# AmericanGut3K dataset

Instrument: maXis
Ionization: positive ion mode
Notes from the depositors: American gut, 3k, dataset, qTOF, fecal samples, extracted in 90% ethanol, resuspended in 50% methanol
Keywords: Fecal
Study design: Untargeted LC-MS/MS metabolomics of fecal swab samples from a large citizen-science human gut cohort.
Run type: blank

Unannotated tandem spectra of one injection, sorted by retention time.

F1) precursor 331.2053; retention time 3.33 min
MZ	Int. (%)
331.2089	100
329.1880	11
158.9793	3
243.0967	3
266.9098	3
137.0134	3
194.8649	3
201.0508	3
311.0938	3
313.0993	3
154.9418	3
327.0157	3
219.0982	2
302.1941	2
304.9523	2
173.0944	2
152.9466	2

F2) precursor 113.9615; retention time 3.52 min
MZ	Int. (%)
113.9624	100
90.9469	52
100.9424	13
108.9554	7

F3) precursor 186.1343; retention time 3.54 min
MZ	Int. (%)
163.1137	100
181.1259	40
145.1100	17
108.8953	15
186.1304	14
123.0724	12
165.0687	11
177.9789	10
174.9738	10
84.9564	8
107.0472	8
163.9320	8
181.9477	8
145.9542	8
179.9801	6
132.9640	6

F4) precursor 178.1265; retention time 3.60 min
MZ	Int. (%)
178.1230	100
119.0485	19
91.0563	18
167.9866	10
109.0635	8
149.0085	8
149.1278	7
153.9739	7
136.9194	5
151.9391	4

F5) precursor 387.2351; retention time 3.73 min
MZ	Int. (%)
387.2295	100
95.0250	24
181.9922	23
344.8550	23
368.2581	22
369.2044	22
233.9398	22
366.0583	21
366.0069	18
345.0392	17
363.0321	17
322.8353	16
385.2383	16
80.9489	16
297.0667	16
371.0793	15
345.0805	14
181.9450	12
127.0693	12
209.0471	12
177.9831	11

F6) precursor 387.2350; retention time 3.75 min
MZ	Int. (%)
387.2336	100
289.1377	13
221.0165	9
302.8564	9
342.9680	9
267.1465	8
230.9346	8
339.0326	8
384.9875	8
197.9998	7
311.1273	7
371.2283	7
76.9990	7
171.1148	7
215.1804	7
376.0252	7
208.8962	6
218.9629	6
270.7950	6
89.0591	6
99.9867	5
311.2916	5

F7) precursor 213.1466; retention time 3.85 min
MZ	Int. (%)
213.1460	100
84.9619	9
203.0495	8
89.0586	7
208.9654	7
169.9555	6
195.1340	6
191.9619	6
188.9231	5
125.9865	5
143.9946	4
149.9390	4

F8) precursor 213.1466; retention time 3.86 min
MZ	Int. (%)
213.1455	100
149.9410	11
84.9548	10
108.9252	7
131.9268	7
196.1238	7
185.0238	6
143.9925	5
195.1238	5
127.0313	5
149.9232	4
132.9529	4
172.9558	3

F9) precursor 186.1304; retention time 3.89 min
MZ	Int. (%)
163.1137	100
181.1255	25
162.9253	11
93.0405	10
100.0650	10
128.1010	9
95.0147	9
156.1012	9
145.0955	8
118.9397	8
132.9754	8
128.9495	6
153.9551	6
164.1089	6
172.9865	6
153.0944	5
141.0907	5
163.0757	5
172.9008	5
182.1241	4

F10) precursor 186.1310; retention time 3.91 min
MZ	Int. (%)
163.1146	100
181.1255	25
186.1306	21
145.1021	17
164.1217	14
75.0267	13
164.9399	11
77.0011	10
127.1061	10
128.0966	9
143.9939	9
107.0491	8
181.9500	8
127.0914	7
103.9418	7
84.9571	6
88.0359	6
117.9710	6
129.0877	6
163.0010	6
163.9353	5

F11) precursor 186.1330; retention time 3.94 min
MZ	Int. (%)
163.1151	100
181.1259	49
127.0937	22
145.1039	17
181.9490	15
83.0847	11
164.1178	11
93.0355	10
147.1049	8
173.0284	7
153.9601	7
162.9599	6
108.9129	5
157.9844	5
107.0513	4
124.0899	4
116.9723	4
163.1822	4
181.0856	3

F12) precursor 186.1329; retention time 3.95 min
MZ	Int. (%)
163.1144	100
145.1034	38
181.1271	24
93.0363	23
181.9558	14
186.1294	14
117.9778	13
127.0914	10
142.9796	9
83.0890	9
89.0428	8
122.9940	8
182.1245	7
146.1097	6
164.1195	6
99.0604	5

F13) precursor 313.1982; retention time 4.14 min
MZ	Int. (%)
313.1993	100
188.9334	12
121.0328	12
231.9158	11
275.1979	8
297.2360	8
122.9712	8
181.0147	8
254.1441	7
81.0643	7
239.1483	7
163.1127	6
269.1404	6
309.1198	6
212.9687	6
311.0933	6
95.0850	6
105.0307	6
193.1153	5
263.0754	5

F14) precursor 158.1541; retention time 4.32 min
MZ	Int. (%)
158.1521	100
128.9510	16
121.8787	12
102.0898	10
149.0121	9
130.0493	8
106.9895	6
146.9600	6
96.9632	6

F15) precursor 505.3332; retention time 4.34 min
MZ	Int. (%)
505.3363	100
385.7641	6
420.8474	6
298.7966	5
485.3609	5
351.0106	5
458.5447	5
502.1544	4
313.2064	4
502.6732	4
503.1852	4
453.1529	4
277.0782	4
132.9731	3
482.0103	3
355.0163	3
383.2363	3
135.9919	3
463.2443	3
489.2705	3

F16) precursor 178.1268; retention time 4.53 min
MZ	Int. (%)
119.0486	100
101.0038	38
149.0140	35
105.0474	23
159.9612	21
167.0239	16

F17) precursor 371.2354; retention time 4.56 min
MZ	Int. (%)
371.2387	100
172.0338	13
327.1374	11
329.1896	10
136.0889	9
250.9199	8
147.1186	7
171.1167	7
212.1714	6
309.0923	6
121.0302	6
124.0134	6
185.0960	6
227.0856	5
223.0524	5

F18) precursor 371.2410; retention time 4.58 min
MZ	Int. (%)
371.2459	100
339.0006	14
173.0886	9
339.8058	9
365.0914	9
358.0076	8
303.0246	7
348.8422	7
353.9487	7
82.0287	7
242.2906	6
328.8841	6
176.9858	6
184.1671	6
207.1694	5
225.1062	5
279.9805	5
341.2405	5
208.8618	5
325.0414	5
267.1904	5
357.0982	4

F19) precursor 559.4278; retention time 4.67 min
MZ	Int. (%)
117.0917	100
541.3926	74
147.0280	41
556.9311	37
521.9744	36
496.9598	35
252.2041	31
306.8976	31
557.0212	30
459.0124	29
101.0947	28
507.2621	28
543.4074	28
521.8405	27
175.1281	25
493.1178	24
521.0871	24
170.9012	23
273.1707	23
478.7486	23
536.0305	23
251.1807	22

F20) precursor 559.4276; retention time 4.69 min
MZ	Int. (%)
233.1654	100
542.3917	90
175.1282	73
291.2151	61
367.2626	48
357.2721	45
229.8977	40
350.8666	39
352.8339	39
534.8920	39
356.7349	34
510.8665	34
319.2352	33
403.1545	33
227.9808	31
337.0441	31
347.8434	31
460.0770	31
523.4265	31
500.0046	30
543.4154	30
251.1889	28

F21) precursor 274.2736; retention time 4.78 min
MZ	Int. (%)
274.2763	100
210.1686	8
88.0773	8
256.2557	7
108.0892	7
190.9041	7
151.0299	7
200.1017	7
113.0818	6
111.9684	5
255.2510	5
186.9382	5
251.0282	4

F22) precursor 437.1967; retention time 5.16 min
MZ	Int. (%)
437.1939	100
387.9750	14
272.9276	10
87.0448	10
343.0343	10
175.0079	9
213.0321	8
321.2385	7
415.1724	7
165.1015	7
269.9808	7
277.0005	7
100.9431	6
397.2304	6
116.0011	5
431.9569	5
328.1614	5
338.2133	5

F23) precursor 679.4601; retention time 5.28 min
MZ	Int. (%)
679.4665	100
578.9667	8
329.1812	6
131.0118	5
660.0263	5
268.8759	4
502.7095	4
163.0108	4
423.8242	4
271.0314	3
567.7350	3
615.0211	3
555.8239	3
182.1258	3
573.9195	3
677.5243	3
476.1779	3

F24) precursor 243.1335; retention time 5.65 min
MZ	Int. (%)
243.1350	100
85.1009	13
198.0103	11

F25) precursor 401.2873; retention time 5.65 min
MZ	Int. (%)
401.2899	100
368.0040	17
388.0180	14
133.9696	13
339.2214	13
115.9630	12
369.0063	12
153.0023	11
143.9539	10
234.2026	10
353.8738	10
381.2083	10
310.2887	9
208.9625	9
143.0068	9
235.1672	9
213.0905	8
297.1295	8
233.1775	7
375.9442	6
283.2360	6
357.1017	6

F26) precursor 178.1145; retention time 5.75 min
MZ	Int. (%)
119.0532	100
159.0069	39
153.9321	32

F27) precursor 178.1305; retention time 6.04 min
MZ	Int. (%)
119.0468	100
91.0570	54
154.9445	39
137.9232	25

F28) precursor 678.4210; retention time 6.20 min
MZ	Int. (%)
678.4141	100
151.9389	30
450.7139	29
623.4980	29
489.0288	28
527.2469	26
226.1190	25
599.7892	25
676.3632	25
202.8732	24
319.2239	21
634.3820	21
244.9428	20
373.1612	20
573.3743	19
636.8500	19
448.7925	18
631.3970	17

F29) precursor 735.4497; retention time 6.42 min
MZ	Int. (%)
735.4540	100
689.4298	25
690.4478	18
731.5075	11
243.1060	9
505.1555	8
596.8583	7
405.0003	7
535.8098	7
667.9154	7
733.4578	7
732.4828	6
271.1427	6
694.2959	6
632.4150	6
498.6618	6
408.0556	5
435.2726	5
733.2863	5
89.0582	5
429.0630	5
659.3076	5

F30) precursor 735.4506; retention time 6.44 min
MZ	Int. (%)
735.4473	100
689.4482	20
377.2426	11
377.1949	9
731.4886	9
732.4999	8
588.9373	8
635.2585	8
575.3072	7
411.2913	7
140.0743	6
437.2015	6
675.2098	6
96.0821	6
576.8627	6
658.2776	6
733.3945	6
185.0185	6
389.2377	6
396.7862	6
457.2843	6
164.9276	5

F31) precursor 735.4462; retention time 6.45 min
MZ	Int. (%)
735.4535	100
689.4440	14
131.0745	11
732.3515	10
589.3577	8
147.0667	7
690.4510	7
391.8307	6
309.0598	6
707.8457	5
176.9770	5
385.2826	5
322.2120	5
733.5303	4
631.3998	4

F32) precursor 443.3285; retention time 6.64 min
MZ	Int. (%)
315.8087	100
431.3039	100
321.8761	94
161.1321	83
375.0255	75
301.2213	67
85.1020	61
258.8847	58
426.0030	44

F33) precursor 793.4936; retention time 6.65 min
MZ	Int. (%)
793.4998	100
789.5405	17
633.3945	12
145.0847	9
710.9820	9
727.9653	9
773.5765	9
363.0260	8
617.2425	8
775.3430	8
791.3188	8
453.1732	8
747.4583	7
368.2509	7
653.9692	7
772.9379	7
555.3551	6
683.8968	6
531.3111	6
737.5043	6
629.4303	5
631.3889	5

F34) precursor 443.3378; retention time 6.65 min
MZ	Int. (%)
443.3353	100
140.9991	12
80.9451	11
203.1096	10
135.1177	8
271.0604	7
371.0826	7
385.1538	7
400.9180	7
405.3730	7
441.1916	6
347.8045	6

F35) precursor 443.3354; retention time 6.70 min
MZ	Int. (%)
443.3334	100
167.0616	7
334.8143	6
399.2257	6
132.9653	4
419.9903	3
405.2006	3
312.8495	3
423.3649	3

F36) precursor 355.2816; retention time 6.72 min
MZ	Int. (%)
355.2834	100
313.2875	9
331.3010	8
326.8186	7
177.1273	6
353.2898	6
169.1939	5
142.1174	5
209.1408	5
332.2952	4
145.1016	4
314.2947	4

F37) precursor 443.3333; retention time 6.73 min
MZ	Int. (%)
443.3335	100
322.2479	6
87.0412	5
207.1716	5
441.0414	4
131.0374	4
378.9961	4
273.1805	4
318.9834	4
133.9697	3
351.1938	3

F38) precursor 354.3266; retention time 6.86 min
MZ	Int. (%)
331.3036	100
315.2878	46
131.0919	43
226.9309	43
102.0501	41
77.0046	33
352.1874	33
348.8870	30
329.1147	29
349.3060	29
95.0133	23
129.0709	23

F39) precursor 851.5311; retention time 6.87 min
MZ	Int. (%)
851.5331	100
848.5981	10
829.2330	6
299.1467	6
805.5365	6
847.6035	6
274.9099	5
627.4486	5
791.9568	5
849.6016	5
133.0960	5
330.2598	5
193.1235	5
311.8080	5
806.8395	5
755.6967	4
760.4605	4
748.4686	4
774.9828	4
494.0169	4
794.5520	4
120.0333	4

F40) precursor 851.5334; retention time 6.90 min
MZ	Int. (%)
851.5370	100
806.5334	21
848.5960	17
847.5829	16
805.5319	13
520.2537	7
181.9415	7
203.1234	6
585.9952	6
262.1612	6
283.1776	6
808.5333	6
747.4763	5
226.1181	5
161.1284	5
681.9898	5
749.4671	5
743.2272	5
814.0439	5
449.7739	4
156.9911	4
748.4940	4

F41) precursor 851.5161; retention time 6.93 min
MZ	Int. (%)
805.5247	100
806.5236	71
89.0490	69
299.2596	62
671.3786	60
222.1149	55
692.4589	52
196.9884	45
634.1572	43
239.9705	40
362.9816	40
321.0198	38
821.3662	38
495.7689	36
773.1444	36
457.2855	34
747.4922	33
789.9858	29
847.5646	29
117.9619	28
426.3363	28
848.6267	28

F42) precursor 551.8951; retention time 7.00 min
MZ	Int. (%)
117.0914	100
454.7782	79
215.1411	75
532.3870	75
524.7820	60
175.1496	58
362.9609	58
259.1025	56
244.1565	54
273.1344	54
510.9768	52
175.1381	50
242.8452	48
261.8009	48
429.2902	48
256.2597	46
266.1173	46
456.1182	44
175.1205	42
233.1835	42
313.2041	42
317.0656	38

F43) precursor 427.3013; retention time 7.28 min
MZ	Int. (%)
427.3010	100
181.1576	7
403.2448	5
167.1458	5
407.3267	5
156.9964	4
80.9474	4
81.0727	4
143.0859	4
238.0899	4
244.8374	4
163.0741	4
110.0696	4
310.8292	4
369.8055	4
363.3293	3
424.9579	3
337.3333	3

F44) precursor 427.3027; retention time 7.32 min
MZ	Int. (%)
427.3043	100
421.1327	5
95.0808	5
425.4922	5
336.3311	4
407.3063	4
407.3569	4
365.2322	3

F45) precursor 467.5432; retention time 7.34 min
MZ	Int. (%)
467.5398	100
134.0921	27
250.0167	17
464.8459	16
465.2169	12
239.1542	10
242.2874	10
381.0048	10
448.2493	10
89.0593	10
276.8051	10
268.9977	9
228.0178	9
239.0932	8
439.8348	8

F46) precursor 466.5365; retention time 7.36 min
MZ	Int. (%)
466.5323	100
464.7128	7
239.1542	4
333.7663	4
441.1931	4
107.0297	4

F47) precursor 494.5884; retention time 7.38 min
MZ	Int. (%)
95.0846	100
492.5599	94
98.9817	86
284.1797	77
130.0555	74
373.2354	71
363.1314	60
389.0533	60
183.9453	57
238.9255	51
473.8436	51
487.2899	46

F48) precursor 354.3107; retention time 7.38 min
MZ	Int. (%)
331.3028	100
354.3133	47
77.0055	23
147.0861	18
95.0184	18
313.2948	18
332.3074	15
113.0281	13
338.3291	13
79.0210	10
349.3084	10
343.8418	9
186.8734	8
100.1196	7
130.0704	7
247.1501	7
75.0257	7
93.0305	7
235.1319	7
78.9999	7
99.0596	7
111.0620	7

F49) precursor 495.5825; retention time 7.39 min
MZ	Int. (%)
98.9897	100
133.0845	82
283.1752	70
284.8198	59
184.0810	57
258.9461	55
193.0440	52
163.0599	50
271.3170	50
152.9612	48
454.9708	39
493.5488	36

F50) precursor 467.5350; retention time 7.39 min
MZ	Int. (%)
467.5371	100
141.1433	14
91.0495	13
402.7484	13
404.3608	13
171.0171	12
327.1965	12
432.0621	12
300.0739	11
422.3672	11
234.9832	10
464.9981	9

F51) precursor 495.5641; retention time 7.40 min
MZ	Int. (%)
495.5710	100
147.0816	77
283.1901	77
109.1014	66
492.5324	55
493.5642	49
238.1520	45
454.9355	40
164.9178	36

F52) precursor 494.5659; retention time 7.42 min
MZ	Int. (%)
494.5697	100
492.5471	20
239.1447	10
187.0589	8
213.0318	8
283.1924	8
412.3707	8
493.0555	7
209.1317	7
87.0382	6
264.8504	6
415.2296	6
435.2374	6
283.1700	5

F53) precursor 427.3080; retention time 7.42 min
MZ	Int. (%)
427.3048	100
80.9483	10
425.1725	9
382.9622	8
222.9627	8
266.1795	8
369.1562	7
246.2474	6
424.4351	6
282.8235	5

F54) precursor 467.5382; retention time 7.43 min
MZ	Int. (%)
467.5338	100
239.1471	15
465.2245	12
214.2073	10
283.9062	9
465.2841	9
347.8734	8
265.1696	7
321.1862	7
227.0442	6
421.3651	6

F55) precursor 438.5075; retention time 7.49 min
MZ	Int. (%)
438.5028	100
98.9823	10
346.7927	7
147.1045	7
199.1687	6
327.1674	5
417.9497	3

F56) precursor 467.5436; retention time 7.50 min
MZ	Int. (%)
467.5410	100
172.0355	8
298.0830	8
180.9250	7
267.1316	7
315.2836	6
243.2799	6
371.7889	6
465.2591	6
465.5199	6
179.1546	5
270.3137	5
391.1237	5
421.3452	5
268.1030	5
424.8365	5

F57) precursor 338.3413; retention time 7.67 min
MZ	Int. (%)
338.3461	100
114.0907	10
135.1156	10
184.1648	8
303.3102	8
163.1505	7
128.1038	7
336.1599	7
252.8756	6
121.1027	6
171.1360	5
153.1313	5
321.3143	5
282.2793	5
304.3099	5
111.1150	5
191.1795	5
149.1308	4
198.1851	4
268.2688	4
96.0891	4
279.2756	4

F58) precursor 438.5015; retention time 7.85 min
MZ	Int. (%)
438.5033	100
98.9819	30
363.7761	12
279.1620	10
149.9698	9
116.9927	8
402.3364	8
436.3654	8
213.0564	8
408.1936	7
230.1513	7
240.1177	6
217.0836	5
403.1908	5

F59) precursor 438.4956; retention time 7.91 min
MZ	Int. (%)
438.5021	100
183.0593	12
170.0441	10
313.0870	9
315.1801	8
98.9812	8
276.8969	6
137.8856	6
156.8927	6
430.2802	5

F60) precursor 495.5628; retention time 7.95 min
MZ	Int. (%)
495.5672	100
120.0647	10
421.0219	10
302.7682	9
228.8905	8
221.1511	8
475.3758	8
219.0969	7
492.5252	7
493.9006	6
187.1098	6
247.1712	6
435.2535	6
381.1494	6
306.8262	5

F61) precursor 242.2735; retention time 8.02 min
MZ	Int. (%)
85.1014	100
145.1024	32
207.9671	31
99.1165	30

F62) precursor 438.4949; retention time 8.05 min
MZ	Int. (%)
438.5009	100
98.9841	18
115.0527	7
230.1152	6
135.1168	6
436.2107	5
185.1527	4
314.8929	4
395.2691	4
179.0671	4
116.9917	3
240.8696	3

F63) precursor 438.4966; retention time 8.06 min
MZ	Int. (%)
98.9844	100
256.2935	36
267.1888	33
268.1738	31
266.1116	28
425.3371	27
87.0439	23
100.9866	20
377.3146	18
407.9760	17
422.3502	17
